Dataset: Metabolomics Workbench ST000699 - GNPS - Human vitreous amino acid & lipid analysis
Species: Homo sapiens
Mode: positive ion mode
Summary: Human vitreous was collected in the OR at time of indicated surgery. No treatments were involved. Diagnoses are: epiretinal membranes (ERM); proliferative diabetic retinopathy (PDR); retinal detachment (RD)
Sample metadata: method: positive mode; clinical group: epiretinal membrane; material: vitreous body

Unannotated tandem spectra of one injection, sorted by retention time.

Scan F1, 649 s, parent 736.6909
88.113	36
116.142	7
179.001	18
369.349	10
431.286	36
449.295	40
451.273	6
629.262	5
683.732	9
701.572	99
701.746	11
718.596	15
719.580	100
736.685	60

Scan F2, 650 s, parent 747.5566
135.119	1
147.117	1
149.131	1
161.131	1
257.226	1
259.239	1
319.195	23
337.206	6
369.352	26
379.217	12
747.558	100

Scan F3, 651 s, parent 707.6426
59.063	34
59.083	2
399.381	5
610.526	2
647.223	10
647.265	2
690.613	3
690.715	11
707.642	100

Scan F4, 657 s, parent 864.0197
102.129	12
563.521	19
563.539	11
579.546	30
590.542	20
590.561	73
590.596	27
744.633	65
762.598	100
762.617	15
828.863	24
846.723	32
846.876	24
855.776	8

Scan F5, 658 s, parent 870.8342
579.533	4
580.535	14
581.539	35
582.541	51
583.545	29
870.826	100

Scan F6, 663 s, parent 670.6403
369.352	40
370.355	100
371.358	65
670.640	38

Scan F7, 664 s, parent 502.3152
57.076	8
88.113	69
127.115	4
141.088	4
229.138	3
313.203	10
313.243	15
327.255	32
341.235	38
341.264	14
467.396	10
485.347	16
502.318	100

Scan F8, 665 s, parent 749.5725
147.113	4
149.130	4
161.132	5
321.212	30
321.234	4
339.213	10
369.351	100
381.227	27
381.250	5
749.567	92

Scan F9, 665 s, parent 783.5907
147.120	4
161.133	6
313.307	10
354.228	5
355.216	17
355.234	8
369.350	100
370.354	4
413.273	9
723.284	7
723.552	78
723.595	9
741.559	42
741.592	9

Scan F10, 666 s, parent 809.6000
135.117	3
233.226	4
321.206	6
321.220	5
369.351	45
381.229	12
749.573	100
750.574	4
767.577	16
792.630	5
809.597	21

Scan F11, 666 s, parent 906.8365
355.286	2
516.423	10
549.476	1
577.506	3
577.517	2
605.519	3
605.549	34
607.542	5
607.568	19
621.595	4
633.580	4
635.598	9
661.606	2
906.846	100

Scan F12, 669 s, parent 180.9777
54.987	6
56.966	6
62.931	7
64.931	8
71.953	5
98.976	100
99.028	7
102.969	5
105.953	5
122.978	23
139.966	30
139.999	11
163.971	16
180.979	25

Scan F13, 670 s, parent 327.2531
57.072	12
88.111	3
98.985	4
109.106	2
127.114	15
152.062	4
168.060	2
215.016	6
224.980	32
228.092	6
251.048	5
265.994	2
266.990	64
327.253	100

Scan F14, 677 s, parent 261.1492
98.977	100
99.979	35
100.981	16
116.987	15
140.964	13
141.004	32
142.033	11
158.996	12
159.034	23
160.003	42
160.037	21
177.044	16
226.181	12
261.151	12

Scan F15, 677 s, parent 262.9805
83.001	7
98.977	4
101.009	11
104.992	58
143.057	9
144.032	7
160.985	7
162.007	13
180.980	5
203.010	4
203.050	4
203.112	7
220.969	13
262.982	100

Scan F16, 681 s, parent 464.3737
74.098	100
88.113	16
149.025	24
167.033	6
171.155	6
271.980	7
315.998	11
343.033	6
387.090	9
431.083	9
447.085	9
447.128	30
447.353	6
464.379	65

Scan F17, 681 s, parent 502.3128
57.075	6
88.113	52
201.151	7
229.179	7
299.222	5
313.206	5
313.231	8
327.250	50
341.236	34
341.267	25
355.286	18
382.264	5
467.411	19
502.316	100

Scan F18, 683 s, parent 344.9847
104.993	24
138.968	5
180.977	7
181.013	13
199.024	12
240.957	3
262.981	100
284.957	8
328.083	22
344.985	70

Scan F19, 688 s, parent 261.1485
98.976	100
99.980	39
124.022	7
141.004	33
142.036	18
158.995	38
159.028	19
160.003	27
160.015	11
160.038	15
201.024	12
201.058	12
201.072	7
220.058	11

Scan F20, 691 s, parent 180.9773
54.989	5
62.935	5
64.928	6
98.893	5
98.976	100
105.954	6
121.964	10
122.979	25
139.968	13
140.002	21
150.987	7
158.016	5
163.967	11
180.980	22

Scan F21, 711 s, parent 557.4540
59.062	36
167.080	2
413.261	10
437.252	5
479.240	3
479.257	3
497.130	4
497.148	4
497.247	6
497.274	5
540.430	3
557.451	100

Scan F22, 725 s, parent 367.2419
88.113	17
89.116	5
104.992	3
220.969	20
221.004	3
263.017	26
278.963	2
279.089	8
280.096	26
281.029	5
306.950	7
306.984	2
307.017	3
367.245	100

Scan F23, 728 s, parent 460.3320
57.072	4
88.113	4
127.112	11
155.143	3
271.190	59
299.186	10
299.222	100
327.252	49
355.285	43
363.308	7
399.929	3
425.363	3

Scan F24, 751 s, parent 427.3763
88.110	4
102.128	5
104.992	12
185.119	28
262.980	61
263.018	3
323.026	9
339.041	9
341.040	6
344.984	100
366.936	6

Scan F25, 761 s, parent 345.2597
104.993	26
138.967	7
180.978	11
181.014	26
199.024	24
201.149	7
225.005	4
241.071	5
262.981	100
327.250	18
328.081	49
328.201	3

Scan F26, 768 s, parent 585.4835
59.063	33
327.259	9
413.268	22
420.967	14
499.203	19
508.336	9
525.076	16
525.161	7
525.241	11
525.279	11
526.341	9
568.399	28
568.452	8
585.478	100

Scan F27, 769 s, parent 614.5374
88.113	44
252.987	12
281.014	18
313.280	12
341.305	14
355.289	8
453.390	12
535.291	8
549.327	11
563.343	34
579.370	32
579.532	54
597.387	32
614.530	100

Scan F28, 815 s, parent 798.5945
149.023	17
167.034	6
261.146	3
279.159	8
391.283	100
408.305	3

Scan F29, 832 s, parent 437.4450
88.113	100
102.129	4
256.964	65
274.973	16
350.336	14
377.193	10
377.242	31
395.201	5
396.299	9
402.329	5
420.316	8
420.337	5
437.446	60

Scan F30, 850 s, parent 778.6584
221.048	11
237.041	8
461.293	4
473.327	17
479.306	4
491.339	16
507.337	3
725.612	6
731.582	5
743.621	100
760.643	4
761.629	27
778.657	92

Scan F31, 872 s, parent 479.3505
88.113	100
89.116	22

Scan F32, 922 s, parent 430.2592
88.113	100
102.132	4
262.978	3
269.173	3
333.299	14

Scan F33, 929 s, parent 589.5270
59.063	38
88.114	8
89.116	3
199.125	5
413.264	2
413.288	6
470.358	11
521.375	9
529.153	9
589.530	100

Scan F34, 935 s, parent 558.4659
59.063	9
88.113	53
102.128	2
327.253	3
355.285	19
369.266	17
369.298	10
383.313	14
397.293	12
397.326	9
425.364	2
541.390	4
541.413	4
558.460	100

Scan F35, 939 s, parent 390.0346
57.072	4
127.113	4
155.143	4
201.148	14
229.147	6
229.177	21
271.940	10
294.905	6
303.971	6
329.895	13
346.022	7
349.056	4
355.062	5
355.286	100

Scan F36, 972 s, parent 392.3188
71.087	3
149.023	100
150.026	50
167.034	13
168.037	7
279.158	4
280.162	7

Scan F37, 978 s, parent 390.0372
127.112	6
155.143	7
201.146	20
220.970	6
229.141	8
229.179	30
264.015	6
271.937	13
276.893	10
294.907	8
302.972	7
346.024	10
349.053	8
355.284	100

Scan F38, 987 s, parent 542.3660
133.085	6
222.990	7
225.006	29
235.026	12
241.004	10
243.016	11
253.038	11
353.270	15
381.299	16
495.294	25
507.336	100
525.335	8
525.357	6
525.394	35

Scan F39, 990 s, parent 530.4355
59.063	6
88.113	16
127.111	8
141.092	3
155.143	4
327.253	43
341.232	32
341.269	50
355.284	100
369.224	7
369.263	67
369.300	39
383.317	10
513.381	10

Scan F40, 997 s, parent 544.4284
127.112	4
155.142	6
327.252	8
355.284	100
383.314	69

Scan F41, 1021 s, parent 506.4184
88.113	22
102.129	6
116.144	100
471.219	4
506.413	38

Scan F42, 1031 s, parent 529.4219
59.062	38
88.115	1
102.130	8
139.123	24
311.129	2
381.030	1
413.264	11
424.993	1
425.020	7
443.018	6
469.204	10
529.418	100

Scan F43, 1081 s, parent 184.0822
82.999	99
83.027	9
101.008	100
119.019	32
124.026	68
125.104	4
125.110	8
142.035	28
143.019	21
143.055	40
161.035	24
161.065	19
184.083	22

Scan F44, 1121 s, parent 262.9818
82.998	13
98.976	11
101.009	37
102.970	8
104.993	62
143.019	41
143.055	21
161.029	9
161.067	10
180.978	12
203.041	10
203.077	22
203.112	9
262.981	100
